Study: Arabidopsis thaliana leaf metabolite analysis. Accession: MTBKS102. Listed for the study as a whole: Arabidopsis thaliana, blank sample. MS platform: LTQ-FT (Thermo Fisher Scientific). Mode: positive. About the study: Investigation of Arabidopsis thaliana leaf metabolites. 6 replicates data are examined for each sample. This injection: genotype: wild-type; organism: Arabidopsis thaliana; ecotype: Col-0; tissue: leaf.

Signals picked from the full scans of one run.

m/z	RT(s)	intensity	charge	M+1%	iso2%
377.041	2048	2.8e4	-	-	-
311.995	2050	3.1e4	-	-	-
376.041	2050	2.0e4	-	-	-
540.612	2051	2.9e4	-	-	-
913.240	2052	2.8e4	-	-	-
379.039	2052	2.0e4	-	-	-
589.265	2054	3.0e4	-	-	-
1123.302	2056	1.9e4	-	-	-
236.184	2057	2.5e4	-	-	-
378.039	2057	1.9e4	-	-	-
811.919	2059	2.5e4	-	-	-
953.428	2059	2.2e4	-	-	-
1140.654	2059	1.7e4	-	-	-
249.206	2061	2.4e4	-	-	-
376.042	2061	1.9e4	-	-	-
310.000	2065	1.6e4	-	-	-
693.166	2067	2.4e4	-	-	-
607.263	2069	1.2e4	-	-	-
980.302	2071	1.6e4	-	-	-
1036.453	2073	2.7e4	-	-	-
540.612	2075	2.4e4	-	-	-
236.185	2075	2.2e4	-	-	-
307.996	2076	9.0e3	-	-	-
1120.727	2078	1.6e4	-	-	-
378.039	2079	1.5e4	-	-	-
1140.656	2080	1.9e4	-	-	-
747.174	2081	3.0e4	-	-	-
910.385	2083	3.8e4	-	-	-
577.155	2083	2.6e4	-	-	-
236.184	2084	3.1e4	-	-	-
379.039	2084	2.3e4	-	-	-
1333.462	2086	1.3e4	-	-	-
311.995	2090	3.3e4	-	-	-
479.189	2090	2.9e4	-	-	-
748.181	2091	1.6e4	-	-	-
249.206	2092	2.6e4	-	-	-
715.148	2092	1.4e4	-	-	-
612.192	2093	3.3e4	-	-	-
563.140	2094	2.5e4	-	-	-
377.041	2094	2.8e4	-	-	-
609.264	2096	1.3e4	-	-	-
540.612	2098	2.3e4	-	-	-
311.001	2103	1.6e4	-	-	-
810.947	2106	1.2e4	-	-	-
457.207	2107	3.0e4	-	-	-
734.316	2107	2.6e4	-	-	-
1051.472	2110	2.3e4	-	-	-
607.265	2113	2.1e4	-	-	-
512.233	2114	2.8e4	-	-	-
495.207	2114	2.4e4	-	-	-
1120.729	2114	2.0e4	-	-	-
647.270	2116	2.0e4	-	-	-
311.995	2117	2.7e4	-	-	-
811.919	2119	2.3e4	-	-	-
540.947	2120	1.8e4	-	-	-
236.184	2122	2.9e4	-	-	-
271.188	2122	1.7e4	-	-	-
378.028	2124	1.0e4	-	-	-
810.387	2127	9.8e3	-	-	-
1078.463	2129	2.8e4	-	-	-
249.206	2131	2.6e4	-	-	-
1140.656	2132	2.2e4	-	-	-
378.039	2132	1.8e4	-	-	-
202.126	2133	2.3e4	-	-	-
236.184	2134	3.1e4	-	-	-
741.826	2136	2.6e4	-	-	-
1125.627	2139	1.3e4	-	-	-
611.288	2139	1.3e4	-	-	-
741.324	2140	2.4e4	-	-	-
310.000	2143	2.0e4	-	-	-
1124.627	2144	2.9e4	1	51	-
311.995	2145	3.0e4	-	-	-
236.184	2146	3.1e4	-	-	-
1140.656	2147	2.2e4	-	-	-
376.031	2148	1.4e4	-	-	-
646.301	2149	2.5e4	-	-	-
1148.543	2149	2.3e4	-	-	-
236.184	2150	3.6e4	-	-	-
378.039	2150	1.8e4	-	-	-
810.887	2152	9.6e3	-	-	-
1120.728	2153	1.5e4	-	-	-
1164.573	2154	3.5e4	-	-	-
811.920	2154	2.0e4	-	-	-
607.265	2156	1.5e4	-	-	-
811.436	2159	1.1e4	-	-	-
994.297	2161	2.0e4	-	-	-
459.128	2162	2.7e4	-	-	-
953.422	2162	2.8e4	-	-	-
376.042	2162	2.2e4	-	-	-
1148.542	2163	2.8e4	-	-	-
236.184	2164	3.6e4	-	-	-
1032.458	2164	1.4e4	-	-	-
1046.475	2165	1.4e4	-	-	-
378.039	2166	1.8e4	-	-	-
307.997	2168	9.9e3	-	-	-
378.028	2168	6.9e3	-	-	-
810.386	2172	9.6e3	-	-	-
1125.631	2175	1.5e4	-	-	-
810.889	2178	1.2e4	-	-	-
376.031	2178	9.6e3	-	-	-
271.188	2179	1.9e4	-	-	-
309.004	2180	1.2e4	-	-	-
609.264	2182	9.1e3	-	-	-
1103.703	2182	3.3e4	-	-	-
378.039	2184	1.9e4	-	-	-
1046.474	2185	2.7e4	-	-	-
540.612	2189	2.4e4	-	-	-
609.290	2189	2.4e4	-	-	-
1192.604	2189	2.2e4	-	-	-
536.306	2190	1.9e4	-	-	-
541.262	2191	2.3e4	-	-	-
810.387	2192	1.3e4	-	-	-
236.177	2192	6.3e3	-	-	-
249.206	2197	2.3e4	-	-	-
1120.730	2197	2.3e4	-	-	-
609.264	2198	9.8e3	-	-	-
378.028	2198	8.3e3	-	-	-
236.184	2199	3.5e4	-	-	-
540.947	2200	2.0e4	-	-	-
1162.557	2202	2.9e4	-	-	-
235.177	2205	2.4e4	-	-	-
271.188	2206	1.6e4	-	-	-
1109.542	2208	2.3e4	-	-	-
380.036	2208	1.0e4	-	-	-
1101.644	2212	1.1e4	-	-	-
523.259	2212	1.0e4	-	-	-
207.065	2213	2.0e4	-	-	-
1140.656	2216	2.5e4	-	-	-
1101.240	2216	2.1e4	-	-	-
377.084	2216	1.6e4	-	-	-
311.995	2217	2.8e4	-	-	-
1162.559	2222	2.5e4	-	-	-
607.265	2222	1.7e4	-	-	-
609.264	2222	1.2e4	-	-	-
540.612	2223	1.4e4	-	-	-
380.037	2225	1.3e4	-	-	-
501.269	2226	1.4e4	-	-	-
810.387	2226	8.7e3	-	-	-
378.028	2230	1.1e4	-	-	-
599.303	2231	2.8e4	-	-	-
309.004	2231	1.6e4	-	-	-
1190.587	2232	1.9e4	-	-	-
1123.780	2236	1.0e4	-	-	-
378.039	2242	1.6e4	-	-	-
540.947	2242	2.3e4	-	-	-
376.041	2242	2.2e4	-	-	-
1176.573	2243	2.9e4	1	76	-
271.188	2247	1.8e4	-	-	-
309.994	2251	7.7e3	-	-	-
311.995	2251	2.9e4	-	-	-
236.184	2252	3.0e4	-	-	-
1190.588	2255	1.6e4	-	-	-
810.387	2256	9.0e3	-	-	-
811.919	2258	2.1e4	-	-	-
1204.566	2258	1.9e4	-	-	-
611.287	2258	1.2e4	-	-	-
376.031	2262	8.3e3	-	-	-
1140.655	2264	2.4e4	-	-	-
307.997	2264	6.6e3	-	-	-
236.184	2266	3.0e4	-	-	-
607.265	2266	1.5e4	-	-	-
461.144	2267	3.1e4	-	-	-
1101.444	2267	2.8e4	-	-	-
1120.729	2268	1.4e4	-	-	-
235.177	2269	2.2e4	-	-	-
1125.631	2269	1.3e4	-	-	-
1176.573	2272	2.4e4	-	-	-
1101.642	2273	1.0e4	-	-	-
540.612	2274	3.0e4	-	-	-
236.184	2275	2.8e4	-	-	-
1116.553	2278	1.6e4	-	-	-
378.039	2281	1.9e4	-	-	-
1160.577	2281	2.1e4	-	-	-
401.178	2282	3.8e4	-	-	-
610.293	2282	1.1e4	-	-	-
1173.523	2284	2.6e4	1	65	-
249.206	2284	1.9e4	-	-	-
610.266	2284	9.1e3	-	-	-
540.947	2285	2.3e4	-	-	-
1204.570	2285	2.3e4	-	-	-
795.331	2285	2.0e4	-	-	-
611.288	2285	1.5e4	-	-	-
953.427	2286	2.1e4	-	-	-
235.182	2287	3.6e4	-	-	-
609.290	2290	2.0e4	-	-	-
236.184	2291	3.5e4	-	-	-
1096.528	2292	1.7e4	-	-	-
1101.645	2292	1.1e4	-	-	-
810.386	2292	9.3e3	-	-	-
609.264	2295	1.0e4	-	-	-
1174.557	2296	3.0e4	-	-	-
376.031	2299	9.1e3	-	-	-
378.029	2300	1.1e4	-	-	-
1140.656	2301	2.9e4	-	-	-
528.180	2301	2.2e4	-	-	-
249.206	2301	1.3e4	-	-	-
311.001	2303	1.6e4	-	-	-
607.265	2304	1.9e4	-	-	-
1204.601	2304	1.7e4	1	80	-
379.038	2306	2.8e4	-	-	-
